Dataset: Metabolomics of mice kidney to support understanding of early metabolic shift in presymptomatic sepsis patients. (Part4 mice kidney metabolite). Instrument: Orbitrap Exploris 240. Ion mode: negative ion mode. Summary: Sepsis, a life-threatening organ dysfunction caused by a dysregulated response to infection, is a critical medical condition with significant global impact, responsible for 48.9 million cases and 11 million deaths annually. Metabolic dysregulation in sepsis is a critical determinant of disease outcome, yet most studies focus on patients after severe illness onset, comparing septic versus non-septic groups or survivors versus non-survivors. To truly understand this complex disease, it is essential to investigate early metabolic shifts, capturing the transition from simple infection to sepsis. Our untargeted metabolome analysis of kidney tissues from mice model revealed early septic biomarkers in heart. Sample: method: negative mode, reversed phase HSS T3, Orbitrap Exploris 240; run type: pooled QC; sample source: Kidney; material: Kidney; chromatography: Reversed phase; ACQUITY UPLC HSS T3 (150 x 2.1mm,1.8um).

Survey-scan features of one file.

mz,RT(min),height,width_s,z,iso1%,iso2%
219.101,5.80,1.0e5,3,-,-,-
353.967,5.80,9.5e4,3,-,-,-
528.099,5.80,9.5e4,3,-,-,-
380.942,5.80,9.5e4,4,-,-,-
288.157,5.80,8.9e4,3,-,-,-
488.130,5.80,8.2e4,3,-,-,-
370.995,5.80,7.9e4,4,-,-,-
341.981,5.80,7.7e4,5,-,-,-
386.015,5.80,7.6e4,3,-,-,-
380.182,5.80,7.5e4,4,-,-,-
335.018,5.80,7.4e4,3,-,-,-
347.970,5.80,7.3e4,3,-,-,-
351.970,5.80,7.0e4,3,-,-,-
355.965,5.80,6.8e4,3,-,-,-
358.071,5.80,6.4e4,3,-,-,-
354.078,5.80,6.2e4,3,-,-,-
306.004,5.80,5.8e4,5,-,-,-
260.072,5.80,5.3e4,3,-,-,-
669.790,5.81,8.3e4,2,-,-,-
454.220,5.81,7.3e4,3,-,-,-
380.031,5.81,7.1e4,3,-,-,-
331.006,5.81,7.0e4,3,-,-,-
272.162,5.82,1.3e5,3,-,-,-
348.160,5.82,7.4e4,3,-,-,-
370.002,5.82,6.7e4,3,-,-,-
359.974,5.82,5.5e4,3,-,-,-
560.775,5.83,6.9e4,3,-,-,-
638.855,5.83,5.8e4,3,-,-,-
358.198,5.84,3.5e5,3,1,17,-
286.177,5.84,2.5e5,3,-,-,-
332.031,5.84,1.9e5,3,-,-,-
322.002,5.84,1.4e5,3,-,-,-
456.295,5.84,1.1e5,3,-,-,-
311.974,5.84,8.7e4,3,-,-,-
473.187,5.84,7.8e4,3,-,-,-
395.170,5.84,5.4e4,3,-,-,-
338.136,5.84,5.2e4,3,-,-,-
245.114,5.85,2.5e5,3,1,9,-
366.015,5.85,1.9e5,3,-,-,-
549.235,5.85,1.2e5,3,-,-,-
355.987,5.85,1.1e5,3,-,-,-
227.104,5.85,1.0e5,3,-,-,-
344.182,5.85,9.2e4,3,-,-,-
130.087,5.85,8.1e4,4,-,-,-
859.416,5.85,7.4e4,3,-,-,-
457.190,5.85,5.8e4,3,-,-,-
298.141,5.85,5.4e4,3,-,-,-
291.021,5.86,2.5e5,3,-,-,-
301.050,5.86,2.3e5,3,-,-,-
300.041,5.86,2.3e5,3,-,-,-
512.213,5.86,2.2e5,3,-,-,-
326.997,5.86,1.7e5,3,-,-,-
290.013,5.86,1.5e5,3,-,-,-
269.112,5.86,1.4e5,3,-,-,-
476.236,5.86,1.2e5,3,-,-,-
328.995,5.86,1.2e5,3,-,-,-
303.050,5.86,1.2e5,3,-,-,-
473.147,5.86,1.2e5,3,-,-,-
590.229,5.86,1.1e5,3,-,-,-
542.751,5.86,1.0e5,3,-,-,-
344.051,5.86,9.1e4,3,-,-,-
414.034,5.86,8.8e4,3,-,-,-
317.093,5.86,8.5e4,3,-,-,-
512.113,5.86,8.5e4,2,-,-,-
334.023,5.86,8.2e4,3,-,-,-
539.232,5.86,8.0e4,3,-,-,-
157.135,5.86,8.0e4,3,-,-,-
446.980,5.86,7.8e4,3,-,-,-
342.052,5.86,7.8e4,3,-,-,-
359.024,5.86,7.7e4,2,-,-,-
202.122,5.86,7.5e4,3,-,-,-
509.124,5.86,6.8e4,3,-,-,-
329.983,5.86,6.6e4,3,-,-,-
404.006,5.86,6.3e4,3,-,-,-
486.179,5.87,1.4e5,3,-,-,-
369.037,5.87,7.5e4,3,-,-,-
233.096,5.87,7.0e4,2,-,-,-
293.018,5.87,6.1e4,3,-,-,-
399.272,5.87,5.4e4,3,-,-,-
305.081,5.87,5.2e4,3,-,-,-
338.149,5.88,3.4e5,3,1,15,28
416.165,5.88,3.1e5,3,1,13,-
345.128,5.88,2.7e5,3,-,-,-
522.156,5.88,1.3e5,3,-,-,-
331.060,5.88,1.0e5,3,-,-,-
387.225,5.88,8.9e4,3,-,-,-
288.157,5.88,8.6e4,2,-,-,-
321.031,5.88,8.2e4,3,-,-,-
302.172,5.88,8.0e4,4,-,-,-
348.177,5.88,7.2e4,3,-,-,-
333.060,5.88,5.6e4,3,-,-,-
102.949,5.90,3.3e5,263,-,-,-
304.130,5.90,2.2e5,3,-,-,-
356.000,5.90,1.8e5,3,-,-,-
322.020,5.90,1.3e5,3,-,-,-
393.191,5.90,1.2e5,3,-,-,-
520.289,5.90,1.1e5,3,-,-,-
357.997,5.90,1.0e5,3,-,-,-
302.161,5.90,9.5e4,3,-,-,-
500.284,5.90,9.1e4,3,-,-,-
